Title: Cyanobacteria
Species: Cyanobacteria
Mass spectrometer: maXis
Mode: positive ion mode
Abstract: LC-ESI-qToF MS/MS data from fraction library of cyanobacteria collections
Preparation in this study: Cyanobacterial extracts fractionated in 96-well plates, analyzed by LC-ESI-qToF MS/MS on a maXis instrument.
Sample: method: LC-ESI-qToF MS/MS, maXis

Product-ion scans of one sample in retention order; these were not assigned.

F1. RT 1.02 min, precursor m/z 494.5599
72.0159|5 158.9582|5 223.8444|6 226.9494|5 242.2800|11 270.3112|8 288.9220|5 306.8924|6 310.1344|6 318.8891|5 343.0729|5 356.8964|5 434.7773|5 494.5624|100

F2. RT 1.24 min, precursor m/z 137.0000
86.0390|7 91.9866|6 96.9987|7 97.9953|33 106.9701|8 107.0010|55 109.0138|6 114.9843|6 116.0056|100 116.9701|6 123.9912|7 125.0120|22 126.0183|7 134.9798|6

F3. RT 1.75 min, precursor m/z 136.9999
89.9783|10 97.0674|8 97.9947|46 98.9949|10 105.9950|11 106.9999|84 108.9952|12 116.0057|100 116.0303|11 116.9346|8 116.9690|10 123.9914|9 134.9777|19 135.0509|10

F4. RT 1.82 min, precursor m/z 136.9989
97.9948|29 103.0208|6 106.9992|73 107.9987|8 115.0080|8 115.9819|6 116.0058|100 116.9339|9 117.0381|7 123.9960|6 125.0092|29 125.0554|7 134.9837|6 135.0349|7

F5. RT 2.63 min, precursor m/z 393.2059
146.0150|7 158.9310|7 167.0328|7 245.1545|8 291.9603|8 303.0301|7 305.1540|7 314.9766|7 326.1002|7 335.9005|7 345.0339|8 359.1491|8 361.1168|8 393.2086|100

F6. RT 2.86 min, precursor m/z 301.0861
140.1454|20 141.1476|8 162.9775|8 203.0948|8 205.1305|9 207.0609|8 215.0540|9 227.0537|8 253.1515|8 259.0396|9 263.7303|8 275.2009|8 299.1867|8 301.0901|100

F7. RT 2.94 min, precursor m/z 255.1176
132.0131|60 145.1073|67 147.0363|66 149.1361|57 151.0794|59 193.0465|72 194.0182|63 200.0916|65 221.0930|60 222.1466|60 229.0707|59 230.1201|57 233.0488|70 235.1346|100

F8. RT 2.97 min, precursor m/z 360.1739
149.0971|9 201.0160|10 202.9138|10 221.0811|9 223.9786|9 239.0889|33 253.0980|12 280.0826|9 283.0779|100 284.0818|19 285.0804|9 317.1348|9 343.1728|10 360.1735|14

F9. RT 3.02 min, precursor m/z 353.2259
82.9224|9 154.1256|10 158.0867|10 167.1039|10 230.1235|10 235.1105|11 236.0819|11 252.0863|10 283.0790|78 312.1011|11 326.1829|10 339.1153|10 351.2137|34 353.2307|100

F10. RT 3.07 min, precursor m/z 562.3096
219.1350|12 272.1606|9 283.0756|12 286.7608|9 301.1418|13 301.1971|8 302.1408|8 318.2221|8 384.2515|18 414.2596|40 464.2482|30 465.2371|10 560.2637|11 562.3177|100

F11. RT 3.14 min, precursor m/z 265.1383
119.0470|7 136.9892|6 144.0950|6 149.0243|7 157.1085|8 189.0743|7 207.0282|6 208.0871|7 221.0546|6 225.0672|6 236.0744|7 263.1263|12 263.1574|11 265.1415|100

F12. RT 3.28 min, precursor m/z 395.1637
128.1385|7 165.0534|8 177.1215|7 194.0957|11 211.1083|7 235.0947|11 238.1806|6 262.1664|7 294.0888|7 303.9759|7 312.2128|7 324.9146|7 377.2289|8 395.1658|100

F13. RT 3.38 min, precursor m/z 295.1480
97.0322|5 113.9624|4 155.1053|5 182.0824|4 198.9951|4 231.9623|4 235.1375|4 236.9844|5 259.1699|5 263.1227|10 293.1330|5 293.1743|7 293.2413|8 295.1517|100

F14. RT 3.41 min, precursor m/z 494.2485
173.0217|3 202.1238|5 232.1294|4 241.0180|3 274.1360|3 303.1906|4 413.2685|3 414.2596|3 434.1265|3 451.1843|3 463.8868|4 491.2800|5 492.2374|4 494.2546|100

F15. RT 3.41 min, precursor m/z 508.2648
127.1089|9 138.0955|8 200.1535|10 265.1719|8 274.2151|8 284.1574|8 339.1587|9 384.2497|19 386.2580|8 400.2541|10 429.2143|9 433.2479|8 446.2311|14 508.2709|100

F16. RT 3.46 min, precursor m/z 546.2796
353.6711|11 363.1808|11 380.3904|12 384.2701|17 398.2257|12 448.2096|11 466.2206|24 467.2307|11 498.2570|12 543.3059|16 544.1370|11 544.2167|14 544.2719|15 546.2866|100

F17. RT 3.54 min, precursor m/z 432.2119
121.0291|49 129.0531|42 184.0406|50 221.1221|100 223.1610|47 280.1001|43 340.1500|41 369.1605|45 384.8991|47 387.1695|60 392.2588|48 394.2186|47 401.2254|43 414.2413|60

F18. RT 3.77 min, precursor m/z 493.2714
93.0183|10 165.0679|11 185.9915|10 259.1319|19 313.7900|11 359.1707|10 359.2386|12 360.2616|11 393.1957|10 430.1964|11 437.1811|11 490.2959|11 491.1644|10 493.2753|100

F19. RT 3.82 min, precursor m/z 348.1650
125.0607|24 137.0570|16 153.0557|29 154.0591|19 161.1003|23 164.0932|24 167.0698|20 168.0780|47 179.0791|15 189.1238|18 221.1175|18 223.0943|100 224.1028|23 346.1541|30

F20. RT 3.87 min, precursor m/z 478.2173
189.1196|7 202.1199|7 219.0971|8 287.1640|13 288.1580|8 303.1198|8 315.1458|10 330.1120|6 357.2312|6 399.2230|7 460.2083|9 462.2209|8 475.2775|6 478.2226|100

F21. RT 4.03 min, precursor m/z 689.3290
153.0894|11 192.8805|11 210.0716|9 275.1121|11 346.1543|100 347.1561|35 348.1634|36 348.2905|11 349.1691|14 350.1668|12 350.1971|11 351.1742|9 364.1661|44 397.1841|9

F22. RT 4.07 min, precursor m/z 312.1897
95.0972|7 183.0382|7 211.1164|11 216.1151|6 222.0232|6 236.1336|10 253.0791|7 259.0919|7 259.1720|7 268.1164|7 271.1302|8 275.2047|9 310.1702|14 312.1922|100

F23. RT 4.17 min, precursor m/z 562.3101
156.8627|3 285.1792|3 317.2091|11 318.2130|4 382.2308|4 384.2465|4 416.2767|4 417.2814|3 465.4870|3 480.2384|100 481.2412|27 482.2393|9 483.2332|3 560.2357|3

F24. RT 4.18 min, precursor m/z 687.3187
135.0687|8 167.0531|5 177.9915|5 226.1253|7 277.1119|7 310.1768|9 342.1783|9 344.1808|10 346.1543|100 347.1516|19 348.1500|30 364.1636|28 365.1688|7 366.1618|10

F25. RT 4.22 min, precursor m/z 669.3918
135.0665|12 177.1111|5 207.0311|4 245.1045|4 328.2260|29 330.2066|14 339.1663|4 346.1555|7 348.1494|6 364.1646|100 365.1685|15 366.1606|36 367.1695|11 625.1708|9

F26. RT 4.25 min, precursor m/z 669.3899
135.0639|48 176.1072|17 177.1109|13 266.1681|12 328.2224|52 329.1706|15 329.2264|12 330.2033|13 346.1477|29 348.1516|20 364.1642|100 365.1717|19 366.1647|19 367.1590|16

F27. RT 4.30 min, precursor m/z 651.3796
225.0996|4 245.1320|5 305.1740|5 318.1342|6 328.2206|10 329.2299|4 335.1604|4 346.1531|100 346.2083|5 347.1559|26 348.1616|52 349.1710|5 350.1598|10 478.3437|4

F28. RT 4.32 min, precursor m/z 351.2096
191.1051|18 201.0498|10 235.0909|15 235.1344|18 255.1697|11 257.1906|12 263.1229|20 291.2393|12 307.1258|14 319.6947|12 333.2025|16 348.1578|17 349.1590|100 351.2117|40

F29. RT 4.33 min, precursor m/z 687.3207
135.0668|6 177.1145|6 246.1460|5 328.2278|5 346.1536|100 347.1575|22 348.1569|36 350.1652|11 362.1140|6 364.1650|18 365.1652|9 366.1627|7 381.1301|4 384.1369|5

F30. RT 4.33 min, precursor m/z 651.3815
189.0358|8 255.0235|6 258.0900|7 262.0763|7 321.1839|6 328.2219|31 346.1538|100 346.2194|11 347.1586|22 348.1546|44 349.1555|8 401.1523|6 403.0439|6 574.2513|8
